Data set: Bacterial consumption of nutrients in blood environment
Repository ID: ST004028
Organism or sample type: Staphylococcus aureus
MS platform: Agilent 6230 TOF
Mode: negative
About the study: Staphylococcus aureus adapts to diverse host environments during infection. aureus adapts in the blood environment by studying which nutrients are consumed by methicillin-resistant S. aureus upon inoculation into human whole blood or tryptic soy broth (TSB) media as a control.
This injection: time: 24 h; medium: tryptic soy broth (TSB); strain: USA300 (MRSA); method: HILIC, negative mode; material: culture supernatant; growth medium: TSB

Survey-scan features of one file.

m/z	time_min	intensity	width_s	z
210.075	1.04	1.5e4	5	-
257.131	1.04	1.5e4	4	-
92.927	1.04	1.4e4	15	-
189.038	1.04	9.9e3	5	-
170.847	1.04	9.4e3	9	-
84.005	1.04	6.2e3	8	-
178.818	1.05	3.7e4	10	-
171.832	1.05	1.9e4	8	-
293.173	1.05	1.3e4	4	-
356.174	1.05	1.1e4	4	-
94.924	1.05	1.0e4	13	-
211.132	1.05	9.9e3	4	-
218.964	1.05	7.7e3	7	-
239.126	1.05	7.4e3	4	-
137.023	1.07	4.1e4	4	-
169.834	1.07	3.1e4	9	-
410.220	1.07	2.4e4	4	-
167.835	1.07	2.1e4	10	-
180.814	1.07	1.9e4	10	-
328.147	1.07	8.7e3	5	-
298.121	1.09	3.6e4	4	-
201.803	1.09	3.4e4	21	-
577.121	1.09	3.2e4	4	-
93.034	1.09	1.9e4	5	-
383.135	1.09	8.1e3	5	-
363.025	1.09	7.1e3	15	-
314.114	1.10	4.2e4	4	-
607.131	1.10	3.0e4	4	-
369.120	1.10	1.2e4	4	-
405.161	1.10	1.1e4	6	-
230.099	1.12	4.4e4	5	-
151.038	1.12	3.7e4	5	-
189.074	1.12	3.7e4	7	-
188.034	1.12	3.5e4	5	-
288.106	1.12	3.4e4	7	-
637.142	1.12	2.8e4	4	-
234.111	1.12	2.7e4	4	-
218.044	1.12	2.3e4	5	-
296.072	1.12	2.0e4	6	-
186.075	1.12	2.0e4	5	-
